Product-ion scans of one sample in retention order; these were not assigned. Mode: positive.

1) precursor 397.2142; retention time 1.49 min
  peak_mz  Int. (%)
  84.0611        24
  86.0775        51
 110.0547       100
 130.0329        19
 143.1052        17
 152.0543        21
 155.0669        21
 156.0577        24
 197.1186        18
 209.0910        32
 215.1318        27
 221.0905        21
 227.1021        55
 311.1470        27

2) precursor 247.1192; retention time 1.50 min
  peak_mz  Int. (%)
  84.0264         9
  86.0764       100
 102.0353         7
 103.0340         7
 104.0326         7
 110.0539        12
 111.0569         8
 116.0541        24
 132.0844        53
 143.1014        12
 155.1025        13
 158.0868         8
 189.1143         6
 193.0962         6

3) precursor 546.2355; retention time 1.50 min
  peak_mz  Int. (%)
  84.0606        18
 110.0528        21
 127.0722        36
 148.0436        23
 157.0841        47
 170.0674        17
 185.0791        36
 187.0928        39
 218.0910        18
 235.0839        24
 268.1166        18
 332.1363       100
 333.1380        19
 397.2167        16

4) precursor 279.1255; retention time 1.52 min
  peak_mz  Int. (%)
  84.0607         8
  91.0351        30
 110.0541         4
 112.0038         5
 116.0534        45
 119.0319        24
 120.0627         3
 130.0167         4
 136.0599       100
 137.0632        11
 158.0128         6

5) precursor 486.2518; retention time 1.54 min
  peak_mz  Int. (%)
  86.0392        16
  86.0779        46
 102.0369        16
 110.0546        14
 127.0706        14
 129.0858        20
 131.1046        29
 143.0657        18
 185.0779        13
 187.0954        19
 242.1412        17
 245.1048       100
 247.1082        21
 264.0958        13

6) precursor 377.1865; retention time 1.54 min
  peak_mz  Int. (%)
  84.0235         9
  86.0750        10
 102.0359         9
 129.0857        16
 150.0765        13
 156.0580         9
 159.0629        11
 173.1156        10
 198.1017        18
 215.1275        13
 216.1112       100
 217.1162         9
 293.1437        37
 341.1628        14

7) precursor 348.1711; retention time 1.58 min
  peak_mz  Int. (%)
  84.0243        37
  86.0764        70
 110.0526        68
 115.0663        28
 129.0885        28
 130.0342        31
 147.0643        40
 189.0744        34
 207.0712        27
 227.1010        31
 252.0979       100
 291.1106        38
 321.1197        30
 339.1344        80

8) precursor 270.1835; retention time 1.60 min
  peak_mz  Int. (%)
  84.0619        17
  98.0409        11
 110.0522        17
 112.0683        18
 120.0673        12
 129.0870         9
 138.1137        16
 141.0853         9
 142.0868        10
 166.1107        12
 183.1361        50
 211.1344       100
 212.1349        15
 253.1576         9

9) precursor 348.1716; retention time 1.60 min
  peak_mz  Int. (%)
  86.0772        61
 110.0541       100
 129.0928        14
 130.0328        37
 132.0865        17
 136.0470        15
 147.0617        32
 207.0777        19
 217.0624        14
 227.0927        37
 233.0944        16
 244.1223        40
 252.0980        67
 339.1371        44

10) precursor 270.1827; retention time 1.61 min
  peak_mz  Int. (%)
  84.0620        15
  86.0769        14
  98.0411        38
 110.0542        10
 115.0678         8
 136.0585        11
 138.1116         8
 141.0897        10
 166.1114        10
 183.1373        66
 211.1324       100
 212.1370         9
 253.1577         7
 270.1828        28

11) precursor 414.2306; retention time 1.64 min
  peak_mz  Int. (%)
  84.0243        24
  84.0618        36
  86.0767        36
 110.0540        39
 127.0707        81
 129.0881        62
 143.0664        27
 150.0432        25
 155.0676       100
 171.0953        25
 187.0938        64
 239.1062        26
 244.1176        33
 268.1317        27

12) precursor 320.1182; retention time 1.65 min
  peak_mz  Int. (%)
  84.0621        22
 102.0351        16
 110.0526        17
 127.0701        14
 129.0855        14
 130.0501        17
 132.0667        27
 141.0495        17
 144.0698        14
 159.0783       100
 160.0757        15
 170.0430        36
 175.1062        14
 187.0571        15

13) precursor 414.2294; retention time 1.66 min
  peak_mz  Int. (%)
  84.0631        10
  86.0403        12
 102.0375        21
 113.0532        10
 128.0755        10
 129.0865        42
 130.0347        23
 143.1009        13
 147.0597        42
 155.0669       100
 171.1000        18
 185.0810         9
 187.0975        19
 286.1395        18

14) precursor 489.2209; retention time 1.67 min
  peak_mz  Int. (%)
  84.0262        20
 101.0520        34
 102.0364        17
 110.0542        20
 147.0625        22
 155.0692        25
 159.0622        22
 185.0785        26
 203.0906        31
 245.0667        17
 245.0998       100
 246.1070        18
 373.1674        19
 405.0344        17

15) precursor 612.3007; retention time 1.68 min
  peak_mz  Int. (%)
 142.0305        21
 159.0616        26
 160.0614        19
 187.0919        43
 211.0969        17
 244.1241        22
 256.1172        17
 268.1239        23
 325.1524        25
 426.1954        22
 454.2291       100
 455.2295        48
 511.2557        17
 612.2942        27

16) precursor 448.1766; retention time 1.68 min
  peak_mz  Int. (%)
 102.0361        26
 112.0692        30
 116.0159        29
 130.0328        53
 130.0471        34
 132.0660        35
 141.0857        23
 143.1026        52
 159.0812        40
 170.0468        41
 175.1045        24
 213.1235        22
 227.1286        29
 330.2050       100

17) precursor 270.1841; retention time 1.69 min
  peak_mz  Int. (%)
  84.0604         6
  86.0768        10
  98.0418        31
 113.0900         7
 138.1113        10
 141.0863        13
 166.1094        13
 182.1520         4
 183.1364        58
 184.1389         7
 211.1326       100
 212.1369        11
 253.1547         6
 270.1818        22

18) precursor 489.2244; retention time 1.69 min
  peak_mz  Int. (%)
  86.0770        26
 102.0361        30
 127.0711        45
 147.0607        26
 147.0988        32
 168.0521        28
 203.0897       100
 231.0862        37
 242.1375        33
 245.1011        67
 262.1283        33
 317.1358        39
 372.1784        26
 373.1639        27

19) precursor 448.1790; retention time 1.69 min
  peak_mz  Int. (%)
  84.0608        43
  86.0769        18
 127.0235        18
 130.0325        25
 130.0508        46
 132.0634        21
 159.0788       100
 160.0808        19
 170.0476        60
 185.0490        23
 217.1147        21
 227.1266        30
 285.0807        19
 330.2065        34

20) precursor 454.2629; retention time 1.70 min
  peak_mz  Int. (%)
  84.0255        20
  84.0604        39
 110.0525        38
 127.0743        18
 129.0860        29
 166.0757        21
 215.1280       100
 216.1312        15
 218.0682        16
 234.0766        17
 254.1487        16
 275.1348        31
 337.1855        15
 369.9206        16

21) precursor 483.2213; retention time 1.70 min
  peak_mz  Int. (%)
  84.0255        46
  84.0617        21
 129.0864        27
 131.1017        15
 148.0447        46
 235.0819        16
 245.1025       100
 297.1137        15
 332.1359        26
 354.1140        14
 366.1521        17
 397.1689        16
 451.1824        15
 481.1711        14

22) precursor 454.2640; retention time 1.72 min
  peak_mz  Int. (%)
  84.0606        35
 129.0856        48
 139.0727        11
 169.1184        13
 187.0981        20
 214.1035        11
 215.1278       100
 216.1279        17
 222.1132        20
 238.1160        12
 275.1286        13
 276.1342        16
 331.2102        20
 409.2596        10

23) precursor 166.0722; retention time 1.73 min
  peak_mz  Int. (%)
  78.0215         3
  79.0342         9
  84.9400        23
  91.0354        12
  93.0525        10
 103.0366        70
 104.0406         3
 107.0297         5
 107.0676         4
 111.9886         3
 119.0489         6
 120.0640       100
 135.0486         3
 164.0763         3

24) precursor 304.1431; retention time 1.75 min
  peak_mz  Int. (%)
  84.0605        39
  85.0101        14
  86.0765       100
 110.0548        32
 114.0732        11
 127.0324        22
 129.0888        27
 130.0700        10
 132.0854        44
 136.0569        16
 143.1027        35
 145.0457        33
 159.1003        28
 213.0922        12

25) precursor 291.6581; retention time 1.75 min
  peak_mz  Int. (%)
  84.0261        50
  84.0619        53
  86.0757        47
 110.0539        20
 120.0663        25
 127.0686        23
 129.0523        33
 129.0864       100
 132.0857        39
 143.1022        36
 215.1274        61
 219.1206        45
 240.1223        40
 244.1563        27

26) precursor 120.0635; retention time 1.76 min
  peak_mz  Int. (%)
  77.0183        76
  78.0214         4
  78.9609         6
  79.0328         6
  84.9405         6
  91.0350        31
  95.0297        17
  97.0137         7
 103.0364       100
 104.0406         8
 105.0255        20
 107.9319         5
 118.0469        12
 120.0649         9

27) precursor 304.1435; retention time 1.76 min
  peak_mz  Int. (%)
  84.0276        18
  84.0621        33
  86.0766       100
 110.0545        12
 120.0646        21
 127.0347        24
 128.0197        15
 129.0869        24
 132.0859        33
 145.0462        20
 159.0968        17
 170.0516        11
 185.1504        18
 189.1107        14

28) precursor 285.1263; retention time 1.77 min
  peak_mz  Int. (%)
  83.0406        16
  84.0236         8
  84.0621         9
  86.0783        23
 110.0540       100
 116.0539        25
 120.0634        24
 129.0841        16
 143.1010         7
 166.0451        14
 257.1265        18
 267.1387        11
 268.0985        19
 285.1278        25

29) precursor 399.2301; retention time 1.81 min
  peak_mz  Int. (%)
  84.0242        42
  84.0608        39
  86.0775        68
 102.0366        27
 110.0509        27
 129.0487        29
 129.0866        29
 155.0696        31
 158.0767        55
 175.1058        61
 187.0926        39
 197.1164        71
 315.1240        29
 399.2273       100

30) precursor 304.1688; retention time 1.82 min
  peak_mz  Int. (%)
  84.0621         8
  86.0770        22
  91.0346         7
  98.0416        22
 120.0636        16
 129.0855         8
 172.0959         6
 175.0744         7
 200.0950         8
 217.1221        40
 218.1255         7
 245.1185       100
 246.1223        11
 304.1694        23

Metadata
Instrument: maXis
Run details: strain: Gardnerella vaginalis JCP7719; time: 72 h anaerobic incubation; method: polar C18 reverse phase, positive ESI, maXis Q-ToF; run type: medium control; medium: reinforced clostridial medium with bile salts; extract: methanol
Project: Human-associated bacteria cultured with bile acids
